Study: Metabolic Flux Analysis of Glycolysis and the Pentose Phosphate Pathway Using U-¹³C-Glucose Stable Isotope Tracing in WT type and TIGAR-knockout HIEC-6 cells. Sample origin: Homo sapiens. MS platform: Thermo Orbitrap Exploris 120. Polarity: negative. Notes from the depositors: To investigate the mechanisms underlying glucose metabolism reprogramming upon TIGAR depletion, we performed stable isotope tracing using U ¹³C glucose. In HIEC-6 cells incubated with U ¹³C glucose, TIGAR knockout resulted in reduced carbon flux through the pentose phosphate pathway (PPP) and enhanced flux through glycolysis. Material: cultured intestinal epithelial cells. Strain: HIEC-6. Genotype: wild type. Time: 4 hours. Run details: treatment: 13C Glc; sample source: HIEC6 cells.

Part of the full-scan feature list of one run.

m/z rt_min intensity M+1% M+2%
99.9257 5.06 3.6e5 - -
114.9493 5.06 2.7e5 - -
137.8919 5.06 2.3e5 - -
136.8917 5.07 1.7e6 - -
117.9287 5.07 1.6e6 - -
192.9114 5.07 9.6e5 - -
176.8952 5.07 7.8e5 - -
114.9341 5.07 7.7e5 - -
132.9002 5.07 2.8e5 - -
176.8953 5.08 7.2e5 - -
167.9972 5.08 2.6e5 - -
236.9713 5.09 1.6e6 - -
194.9096 5.10 2.2e5 - -
238.9688 5.11 2.5e5 - -
562.9882 5.11 1.7e5 - -
203.0230 5.12 3.3e5 - -
116.9725 5.12 5.6e5 - -
168.9894 5.12 3.3e5 - -
190.9860 5.15 2.8e5 - -
118.9695 5.16 1.8e5 - -
117.9287 5.16 1.4e6 - -
158.9391 5.16 1.3e6 - -
191.9839 5.16 7.5e5 - -
114.9493 5.17 1.9e5 - -
211.9292 5.17 2.4e5 - -
158.9391 5.18 1.2e6 - -
142.0203 5.19 2.1e5 - -
192.9114 5.19 7.2e5 - -
135.8948 5.19 6.7e5 - -
132.9002 5.19 2.9e5 - -
346.0558 5.19 2.4e5 12 -
203.0230 5.20 3.3e5 - -
283.0286 5.20 2.1e5 - -
136.8917 5.21 1.8e6 - -
158.9391 5.21 1.2e6 3 -
306.0766 5.21 3.8e5 - -
521.9834 5.22 1.5e5 - -
161.0455 5.22 8.9e5 6 16
99.0451 5.22 2.2e5 - -
664.1176 5.23 2.5e5 24 -
203.0230 5.23 3.0e5 - -
190.9860 5.23 2.8e5 11 -
117.9287 5.24 1.4e6 - -
116.9725 5.24 5.0e5 - -
132.9002 5.25 2.8e5 - -
202.0263 5.25 2.7e5 - -
190.9860 5.25 2.4e5 - -
118.9183 5.27 7.7e5 - -
135.8948 5.27 7.6e5 - -
98.9491 5.27 7.2e5 - -
82.9541 5.27 7.2e5 - -
132.9002 5.27 3.5e5 - -
100.9461 5.27 2.2e5 - -
168.9894 5.27 3.2e5 - -
190.9860 5.27 2.6e5 - -
318.0766 5.27 2.2e5 15 -
562.0358 5.29 3.9e5 16 -
684.0840 5.29 3.4e5 23 10
644.0392 5.29 1.9e5 17 -
662.1019 5.29 1.6e6 22 8
545.0707 5.29 1.6e6 10 4
667.1187 5.29 5.7e5 21 5
82.9541 5.29 5.7e5 - -
744.1058 5.29 1.7e5 28 -
192.9114 5.30 7.1e5 - -
84.9512 5.30 2.2e5 - -
100.9336 5.30 6.4e5 - -
130.0417 5.30 2.2e5 - -
184.9703 5.30 3.5e5 - -
238.9401 5.30 2.0e5 - -
115.9207 5.31 1.3e6 - -
168.0277 5.31 1.2e6 - -
102.9492 5.31 8.8e5 - -
135.8948 5.31 8.1e5 8 -
99.9258 5.31 1.8e6 10 -
149.0559 5.31 1.4e6 7 -
150.0592 5.31 1.3e6 - -
186.9775 5.31 5.1e5 - -
231.0987 5.31 4.3e5 - -
203.0230 5.31 2.4e5 - -
831.1374 5.31 2.3e5 - -
853.1190 5.31 1.6e5 39 40
228.9446 5.32 2.8e5 - -
71.0139 5.32 2.2e5 - -
303.0834 5.32 2.0e5 - -
403.5556 5.32 1.9e5 - -
337.0630 5.32 1.8e6 15 11
359.0448 5.32 1.1e6 20 -
243.9763 5.32 1.1e6 10 25
246.9712 5.32 9.4e5 - -
132.0488 5.32 5.9e5 - -
140.9843 5.32 5.4e5 15 -
361.0515 5.32 4.7e5 31 -
193.0264 5.32 4.3e5 - -
159.9392 5.32 3.6e5 - -
351.0254 5.32 3.6e5 34 33
138.9493 5.32 3.6e5 - -
528.0800 5.32 3.5e5 25 25
133.0521 5.32 2.6e5 - -
132.9235 5.32 2.5e5 - -
169.9736 5.32 2.4e5 - -
168.9670 5.32 2.0e5 - -
225.9661 5.32 1.8e5 - -
83.9308 5.32 1.8e5 - -
156.9598 5.32 1.7e5 - -
363.0582 5.32 1.7e5 - -
274.9502 5.32 1.6e5 - -
168.0278 5.33 1.8e6 10 22
181.9763 5.33 1.4e6 10 21
201.0711 5.33 1.2e6 12 7
201.9813 5.33 1.1e6 7 28
350.0165 5.33 1.0e6 12 -
203.0866 5.33 9.3e5 - -
349.0187 5.33 9.3e5 13 38
261.9867 5.33 9.1e5 - -
191.0197 5.33 8.2e5 - -
151.0627 5.33 7.6e5 - -
371.0006 5.33 7.5e5 10 37
339.0696 5.33 7.3e5 26 27
187.9842 5.33 6.8e5 - -
105.0661 5.33 5.7e5 - -
540.0360 5.33 4.7e5 - -
541.0332 5.33 4.3e5 - -
225.9813 5.33 4.1e5 - -
249.9847 5.33 4.0e5 - -
228.9607 5.33 3.9e5 20 28
352.0231 5.33 3.8e5 31 -
563.0152 5.33 3.6e5 46 -
244.9740 5.33 3.3e5 - -
530.0867 5.33 3.0e5 42 -
374.0051 5.33 2.9e5 - -
140.9810 5.33 2.8e5 - -
337.0504 5.33 2.8e5 - -
543.0404 5.33 2.7e5 23 -
565.0221 5.33 2.5e5 25 -
178.8441 5.33 2.2e5 - -
734.0580 5.33 2.0e5 - -
552.0687 5.33 1.9e5 38 -
354.0299 5.33 1.8e5 - -
85.0295 5.33 1.5e5 - -
202.0788 5.33 1.4e6 13 -
215.9606 5.33 1.2e6 10 23
84.9387 5.33 1.1e6 - -
98.9392 5.33 1.1e6 - -
98.0247 5.33 9.0e5 - -
166.9603 5.33 8.7e5 - -
102.9320 5.33 6.8e5 - -
86.9543 5.33 6.7e5 - -
371.9983 5.33 6.7e5 - -
319.0945 5.33 6.5e5 34 14
111.0088 5.33 4.7e5 - -
137.9653 5.33 4.5e5 - -
163.9657 5.33 4.0e5 - -
168.9894 5.33 3.7e5 - -
209.9500 5.33 3.5e5 - -
263.9822 5.33 3.5e5 - -
198.9578 5.33 3.1e5 - -
121.9704 5.33 3.0e5 - -
562.0178 5.33 2.9e5 - -
103.9494 5.33 2.8e5 - -
248.9778 5.33 2.7e5 - -
550.0619 5.33 2.6e5 - -
542.0422 5.33 2.6e5 - -
373.0077 5.33 2.5e5 - -
195.0510 5.33 2.4e5 - -
113.9263 5.33 2.3e5 - -
147.0430 5.33 2.2e5 - -
221.0771 5.33 2.2e5 - -
141.9877 5.33 2.2e5 - -
187.9759 5.33 2.0e5 - -
754.0333 5.33 1.6e5 67 71
265.1479 5.33 1.6e5 - -
532.0934 5.33 1.6e5 - -
106.0695 5.33 1.6e5 - -
168.0281 5.34 1.5e6 12 -
262.9846 5.34 1.1e6 - -
372.9633 5.34 6.0e5 - -
218.9422 5.34 4.0e5 - -
218.0670 5.34 3.8e5 - -
264.9914 5.34 2.8e5 - -
239.0773 5.34 2.6e5 - -
133.0143 5.34 2.5e5 - -
263.9935 5.34 2.2e5 27 -
203.0561 5.34 1.9e5 - -
317.9923 5.34 1.8e5 - -
339.0025 5.34 1.7e5 - -
180.8421 5.34 1.6e5 - -
134.0366 5.34 1.6e5 - -
101.9339 5.34 1.7e6 - -
115.0037 5.34 2.7e5 - -
542.0309 5.34 1.6e5 - -
173.0092 5.34 3.0e5 - -
125.9653 5.34 1.9e5 - -
307.1147 5.34 1.7e5 - -
250.0309 5.35 4.4e5 - -
88.0404 5.35 5.3e5 - -
301.0653 5.35 3.1e5 - -
316.8900 5.36 4.4e5 22 -
426.1617 5.36 2.0e5 - -
99.9257 5.36 6.0e5 - -
